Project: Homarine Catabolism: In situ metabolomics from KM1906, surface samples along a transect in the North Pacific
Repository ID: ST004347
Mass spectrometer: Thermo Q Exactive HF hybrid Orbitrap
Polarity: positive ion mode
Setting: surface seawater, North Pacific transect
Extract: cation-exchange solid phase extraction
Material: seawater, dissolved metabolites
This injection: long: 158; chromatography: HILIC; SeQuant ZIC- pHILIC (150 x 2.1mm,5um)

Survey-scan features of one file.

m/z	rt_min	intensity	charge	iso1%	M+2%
168.946	4.26	2.2e4	-	-	-
78.956	4.26	1.7e4	-	-	-
112.051	4.27	3.7e4	-	-	-
122.024	4.27	1.7e4	-	-	-
143.054	4.29	2.7e4	-	-	-
180.102	4.29	1.9e4	-	-	-
167.082	4.29	1.8e4	-	-	-
152.034	4.29	1.8e4	-	-	-
169.134	4.29	1.4e4	-	-	-
170.045	4.30	5.0e4	-	-	-
314.147	4.30	2.4e4	-	-	-
153.091	4.30	1.6e4	-	-	-
437.346	4.30	1.6e4	-	-	-
416.374	4.30	1.4e4	-	-	-
166.050	4.32	2.8e4	-	-	-
304.176	4.32	1.5e4	-	-	-
382.877	4.33	2.2e4	-	-	-
112.040	4.35	4.5e4	-	-	-
97.992	4.35	2.1e4	-	-	-
200.968	4.35	1.6e4	-	-	-
227.289	4.37	1.7e4	-	-	-
202.144	4.37	1.5e4	-	-	-
183.169	4.38	2.5e4	-	-	-
234.134	4.38	1.8e4	-	-	-
239.150	4.38	1.5e4	-	-	-
140.011	4.38	1.4e4	-	-	-
70.041	4.38	1.4e4	-	-	-
144.081	4.40	2.0e4	-	-	-
222.112	4.41	1.6e4	-	-	-
356.880	4.41	1.5e4	-	-	-
209.102	4.43	3.3e4	-	-	-
388.212	4.43	3.0e4	-	-	-
153.077	4.43	1.9e4	-	-	-
140.082	4.43	1.8e4	-	-	-
264.160	4.43	1.7e4	-	-	-
178.108	4.43	1.4e4	-	-	-
400.888	4.44	6.5e4	-	-	-
354.099	4.44	3.0e4	-	-	-
219.134	4.44	2.6e4	-	-	-
122.060	4.44	2.5e4	-	-	-
112.087	4.44	2.4e4	-	-	-
208.935	4.44	2.0e4	-	-	-
359.205	4.44	1.8e4	-	-	-
65.027	4.44	1.7e4	-	-	-
106.066	4.44	1.6e4	-	-	-
105.070	4.44	1.5e4	-	-	-
184.038	4.46	1.8e4	-	-	-
116.053	4.47	2.1e4	-	-	-
89.060	4.47	1.4e4	-	-	-
84.045	4.47	1.4e4	-	-	-
140.071	4.49	6.7e4	-	-	-
405.135	4.49	2.7e4	-	-	-
136.076	4.49	1.5e4	-	-	-
157.061	4.51	2.2e4	-	-	-
132.965	4.51	2.0e4	-	-	-
318.300	4.52	1.8e4	-	-	-
382.877	4.52	1.7e4	-	-	-
97.051	4.52	1.5e4	-	-	-
226.211	4.54	1.5e4	-	-	-
210.029	4.54	1.5e4	-	-	-
297.042	4.55	2.0e4	-	-	-
227.288	4.57	1.8e4	-	-	-
133.064	4.58	2.0e4	-	-	-
130.109	4.58	1.7e4	-	-	-
175.108	4.58	1.4e4	-	-	-
71.069	4.60	2.9e4	-	-	-
170.154	4.60	1.8e4	-	-	-
189.997	4.61	6.6e4	-	-	-
134.118	4.61	2.3e4	-	-	-
132.121	4.61	1.9e4	-	-	-
227.201	4.61	1.7e4	-	-	-
194.997	4.61	1.4e4	-	-	-
273.089	4.63	7.5e4	-	-	-
278.203	4.63	1.6e4	-	-	-
243.207	4.65	2.0e4	-	-	-
160.023	4.65	1.9e4	-	-	-
552.871	4.65	1.6e4	-	-	-
195.123	4.66	2.2e4	-	-	-
185.092	4.66	1.9e4	-	-	-
394.353	4.66	1.8e4	-	-	-
153.066	4.66	1.7e4	-	-	-
246.134	4.68	2.6e4	-	-	-
680.481	4.68	2.4e4	-	-	-
356.280	4.68	1.7e4	-	-	-
234.134	4.68	1.6e4	-	-	-
163.050	4.69	3.6e4	-	-	-
156.991	4.69	2.1e4	-	-	-
126.128	4.71	2.1e4	-	-	-
371.327	4.71	2.1e4	-	-	-
148.039	4.71	1.8e4	-	-	-
186.008	4.72	2.4e4	-	-	-
147.081	4.72	2.1e4	-	-	-
124.076	4.72	2.0e4	-	-	-
104.107	4.72	1.9e4	-	-	-
278.212	4.72	1.8e4	-	-	-
340.349	4.74	2.0e4	-	-	-
399.891	4.74	1.7e4	-	-	-
169.122	4.74	1.5e4	-	-	-
278.903	4.77	2.5e4	-	-	-
65.027	4.77	1.8e4	-	-	-
142.004	4.77	1.7e4	-	-	-
316.188	4.77	1.5e4	-	-	-
141.047	4.79	3.2e4	-	-	-
212.033	4.79	2.5e4	-	-	-
273.254	4.79	1.9e4	-	-	-
137.065	4.79	1.6e4	-	-	-
105.074	4.80	5.5e4	-	-	-
117.139	4.80	2.0e4	-	-	-
339.088	4.80	1.7e4	-	-	-
304.248	4.80	1.5e4	-	-	-
153.077	4.80	1.5e4	-	-	-
188.128	4.82	1.5e4	-	-	-
318.301	4.82	1.4e4	-	-	-
199.054	4.83	2.5e4	-	-	-
227.284	4.83	2.2e4	-	-	-
251.223	4.83	2.1e4	-	-	-
416.374	4.83	1.5e4	-	-	-
273.976	4.85	3.8e4	-	-	-
432.239	4.85	2.0e4	-	-	-
225.135	4.86	2.4e4	-	-	-
709.516	4.86	2.2e4	-	-	-
262.238	4.86	1.7e4	-	-	-
275.278	4.86	1.5e4	-	-	-
141.113	4.88	6.4e4	-	-	-
218.212	4.88	2.0e4	-	-	-
107.061	4.89	3.9e4	-	-	-
106.066	4.89	1.8e4	-	-	-
82.066	4.89	1.6e4	-	-	-
126.092	4.89	1.5e4	-	-	-
198.149	4.89	1.5e4	-	-	-
96.056	4.91	4.4e4	-	-	-
120.056	4.91	2.9e4	-	-	-
172.884	4.91	1.8e4	-	-	-
311.149	4.91	1.5e4	-	-	-
97.051	4.93	1.9e4	-	-	-
104.037	4.93	1.9e4	-	-	-
180.102	4.93	1.8e4	-	-	-
482.406	4.93	1.5e4	-	-	-
304.285	4.93	1.5e4	-	-	-
216.095	4.94	3.0e4	-	-	-
89.060	4.94	1.6e4	-	-	-
186.953	4.99	2.5e4	-	-	-
129.139	4.99	1.5e4	-	-	-
427.108	5.00	2.8e4	-	-	-
278.203	5.00	1.5e4	-	-	-
213.065	5.00	1.5e4	-	-	-
101.071	5.02	3.2e4	-	-	-
84.058	5.02	3.1e4	-	-	-
183.161	5.02	1.6e4	-	-	-
320.128	5.03	2.1e4	-	-	-
84.045	5.03	1.9e4	-	-	-
95.019	5.03	1.6e4	-	-	-
137.107	5.05	2.6e4	-	-	-
100.040	5.05	2.0e4	-	-	-
382.130	5.05	1.7e4	-	-	-
399.109	5.06	3.4e4	-	-	-
360.181	5.06	2.8e4	-	-	-
208.170	5.06	2.3e4	-	-	-
371.327	5.06	2.0e4	-	-	-
124.112	5.06	1.5e4	-	-	-
141.113	5.08	7.4e4	-	-	-
381.384	5.08	1.8e4	-	-	-
297.042	5.08	1.8e4	-	-	-
216.020	5.10	3.8e4	-	-	-
456.884	5.10	2.0e4	-	-	-
167.107	5.10	1.7e4	-	-	-
181.122	5.10	1.7e4	-	-	-
148.039	5.10	1.5e4	-	-	-
300.998	5.11	4.1e4	-	-	-
151.097	5.11	1.8e4	-	-	-
110.060	5.11	1.6e4	-	-	-
73.065	5.11	1.5e4	-	-	-
141.984	5.11	1.5e4	-	-	-
154.119	5.13	7.0e4	-	-	-
409.052	5.13	2.0e4	-	-	-
378.906	5.13	1.8e4	-	-	-
153.077	5.13	1.7e4	-	-	-
88.096	5.13	1.4e4	-	-	-
178.986	5.14	3.0e4	-	-	-
168.158	5.14	1.8e4	-	-	-
210.029	5.14	1.7e4	-	-	-
131.043	5.16	5.4e4	-	-	-
625.159	5.16	2.0e4	-	-	-
181.015	5.16	1.7e4	-	-	-
67.030	5.16	1.5e4	-	-	-
133.064	5.16	1.5e4	-	-	-
82.053	5.17	5.2e4	-	-	-
312.230	5.17	4.1e4	-	-	-
450.184	5.17	2.0e4	-	-	-
114.067	5.19	4.0e4	-	-	-
97.065	5.19	1.5e4	-	-	-
385.976	5.20	2.1e4	-	-	-
265.177	5.20	1.9e4	-	-	-
187.108	5.20	1.8e4	-	-	-
192.945	5.22	6.1e4	-	-	-
262.172	5.22	3.0e4	-	-	-
425.267	5.22	1.7e4	-	-	-
239.096	5.23	2.4e4	-	-	-
186.113	5.23	2.1e4	-	-	-
222.112	5.23	2.1e4	-	-	-
